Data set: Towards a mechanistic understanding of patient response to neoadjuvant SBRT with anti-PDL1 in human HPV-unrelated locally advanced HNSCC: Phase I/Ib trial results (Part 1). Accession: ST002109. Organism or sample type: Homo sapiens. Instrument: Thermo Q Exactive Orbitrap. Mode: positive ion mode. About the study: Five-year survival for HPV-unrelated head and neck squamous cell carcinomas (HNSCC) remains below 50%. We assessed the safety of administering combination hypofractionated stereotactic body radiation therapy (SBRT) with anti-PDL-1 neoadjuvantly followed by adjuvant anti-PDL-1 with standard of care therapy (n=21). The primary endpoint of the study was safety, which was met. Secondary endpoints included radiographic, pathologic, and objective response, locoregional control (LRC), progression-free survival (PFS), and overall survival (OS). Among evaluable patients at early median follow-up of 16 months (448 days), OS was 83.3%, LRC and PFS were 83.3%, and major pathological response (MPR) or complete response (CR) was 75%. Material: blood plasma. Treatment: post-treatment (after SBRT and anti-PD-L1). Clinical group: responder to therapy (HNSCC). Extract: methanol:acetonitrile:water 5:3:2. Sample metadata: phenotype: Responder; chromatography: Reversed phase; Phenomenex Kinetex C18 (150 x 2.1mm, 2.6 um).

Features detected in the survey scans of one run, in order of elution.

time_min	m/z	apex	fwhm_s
1.91	109.522	9.5e4	4
1.91	759.636	9.4e4	8
1.91	322.186	9.0e4	2
1.91	125.000	8.9e4	5
1.91	111.092	8.7e4	3
1.91	147.080	8.6e4	2
1.91	149.071	8.5e4	4
1.91	390.111	8.0e4	5
1.91	757.620	8.0e4	4
1.91	212.164	7.5e4	4
1.91	121.101	7.5e4	4
1.91	161.096	7.4e4	2
1.91	125.082	7.4e4	2
1.91	570.354	7.2e4	4
1.91	130.159	6.6e4	5
1.91	95.086	6.5e4	3
1.91	298.082	6.1e4	3
1.91	181.026	6.0e4	4
1.91	225.148	5.9e4	3
1.91	703.213	5.8e4	4
1.91	174.149	5.4e4	4
1.91	363.218	1.3e5	2
1.92	131.534	2.7e5	7
1.92	129.127	1.5e5	3
1.92	132.531	1.3e5	6
1.92	225.159	6.9e4	1
1.92	743.345	2.8e5	2
1.92	142.123	2.8e5	3
1.92	738.390	2.0e5	1
1.92	856.517	1.9e5	2
1.92	328.248	1.8e5	2
1.92	155.107	1.8e5	5
1.92	415.104	1.7e5	2
1.92	220.583	1.7e5	2
1.92	307.201	1.5e5	2
1.92	223.133	1.3e5	3
1.92	325.164	1.1e5	1
1.92	417.105	1.0e5	2
1.92	69.071	9.7e4	2
1.92	200.164	8.4e4	2
1.92	131.053	8.1e4	6
1.92	190.086	8.0e4	1
1.92	267.135	7.6e4	2
1.92	593.157	5.9e4	5
1.92	195.993	5.8e4	6
1.92	70.066	5.6e4	4
1.92	799.667	5.1e4	5
1.92	557.173	4.7e4	2
1.92	186.981	4.1e4	3
1.92	129.066	4.1e4	2
1.93	676.546	2.1e5	9
1.93	139.988	1.1e5	8
1.93	814.686	9.7e4	5
1.93	243.159	9.6e4	3
1.93	405.149	7.6e4	2
1.93	788.544	7.4e4	7
1.93	776.606	6.1e4	9
1.93	173.078	3.8e4	5
1.94	381.167	2.6e5	2
1.94	785.652	1.7e5	8
1.94	82.639	1.1e5	6
1.94	426.225	1.1e5	2
1.94	398.193	7.8e4	2
1.94	235.133	7.3e4	5
1.94	340.248	6.1e4	2
1.94	81.018	5.2e4	4
1.94	199.180	4.3e4	2
1.94	702.562	2.7e5	8
1.94	244.191	2.5e5	2
1.94	102.055	1.6e5	5
1.94	733.556	1.2e5	11
1.94	226.216	7.9e4	3
1.94	480.308	5.6e4	3
1.94	732.606	5.0e4	4
1.94	269.211	4.6e4	5
1.94	165.127	4.3e4	4
1.95	226.180	3.5e5	2
1.95	171.149	2.6e5	4
1.95	83.040	1.8e5	2
1.95	809.587	1.4e5	11
1.95	541.225	1.1e5	2
1.95	392.227	9.6e4	2
1.95	466.316	9.5e4	2
1.95	255.206	8.4e4	4
1.95	519.243	7.9e4	1
1.95	181.122	7.1e4	6
1.95	347.206	7.0e4	2
1.95	330.263	6.3e4	1
1.95	731.540	5.8e4	6
1.95	199.133	5.7e4	5
1.95	364.233	5.4e4	2
1.95	140.071	5.1e4	3
1.95	296.146	4.9e4	5
1.95	149.045	4.2e4	5
1.95	327.180	3.8e4	2
1.95	422.237	3.6e4	2
1.95	458.186	9.4e4	3
1.95	439.262	9.2e4	2
1.95	470.332	5.8e4	2
1.95	329.195	5.5e4	2
1.95	937.543	4.1e4	2
1.96	83.041	1.5e5	1
1.97	239.118	3.0e5	3
1.97	342.264	2.7e5	2
1.97	302.214	2.1e5	2
1.97	129.091	2.1e5	2
1.97	811.667	1.6e5	9
1.97	230.248	1.6e5	2
1.97	275.148	1.6e5	2
1.97	105.043	1.4e5	5
1.97	914.559	1.2e5	2
1.97	85.068	1.0e5	2
1.97	256.190	9.6e4	2
1.97	151.075	7.3e4	3
1.97	301.285	7.3e4	2
1.97	292.175	6.6e4	2
1.97	227.200	6.6e4	5
1.97	197.153	6.4e4	4
1.97	936.540	6.2e4	2
1.97	689.558	5.1e4	4
1.97	125.082	5.1e4	3
1.97	292.211	5.0e4	2
1.97	345.190	5.0e4	3
1.97	264.268	4.8e4	2
1.97	251.128	4.7e4	4
1.97	143.107	4.5e4	4
1.97	210.112	4.3e4	2
1.97	706.536	4.2e4	4
1.97	99.081	4.1e4	4
1.97	717.588	4.0e4	3
1.97	146.053	3.8e4	6
1.97	386.289	3.8e4	2
1.97	247.096	3.7e4	5
1.97	111.081	3.6e4	4
1.97	740.521	3.0e4	6
1.97	189.112	3.0e4	2
1.97	808.582	3.3e5	10
1.97	780.553	2.9e5	10
1.97	812.615	1.5e5	10
1.97	297.167	1.1e5	2
1.97	193.122	1.0e5	2
1.97	240.232	9.3e4	4
1.97	768.552	7.4e4	11
1.97	96.045	3.6e4	4
1.97	89.069	3.5e4	4
1.97	520.140	3.1e4	3
1.98	756.552	2.1e5	10
1.98	510.355	2.0e5	7
1.98	400.196	1.3e5	2
1.98	730.537	1.1e5	11
1.98	214.180	8.8e4	3
1.98	594.311	8.2e4	2
1.98	227.164	7.7e4	3
1.98	810.595	6.7e4	10
1.98	217.122	6.2e4	4
1.98	209.153	5.2e4	5
1.98	136.076	5.0e4	5
1.98	255.159	3.3e4	3
1.98	108.045	2.9e4	4
1.98	133.086	2.5e4	3
1.99	732.553	2.9e5	10
1.99	502.292	1.9e5	3
1.99	83.487	8.1e4	4
1.99	203.091	6.0e4	3
1.99	322.186	5.9e4	2
1.99	450.269	5.2e4	2
1.99	329.270	4.7e4	3
1.99	656.225	4.6e4	2
1.99	800.578	2.6e4	5
1.99	832.581	3.4e4	6
2.00	368.279	1.8e5	2
2.00	156.138	1.5e5	3
2.00	277.128	1.0e5	3
2.00	494.296	8.2e4	2
2.00	585.230	6.7e4	2
2.00	529.264	4.7e4	2
2.00	185.117	3.7e4	5
2.00	390.112	2.5e4	2
2.00	299.079	2.3e4	5
2.00	331.247	3.0e5	2
2.00	356.279	1.3e5	2
2.00	83.041	8.5e4	1
2.00	163.112	7.0e4	2
2.00	254.248	6.8e4	5
2.00	385.221	3.7e4	1
2.00	122.097	3.4e4	5
2.00	223.109	3.0e4	1
2.00	770.566	2.8e4	8
2.00	127.075	2.4e4	3
2.00	114.063	1.9e4	4
2.01	295.226	2.9e5	3
2.01	546.355	2.1e5	5
2.01	344.279	1.9e5	2
2.01	420.259	1.9e5	1
2.01	403.233	1.9e5	1
2.01	781.556	1.8e5	10
2.01	721.556	1.8e5	11
2.01	83.082	1.5e5	5
2.01	763.593	1.3e5	10
2.01	571.899	7.4e4	4
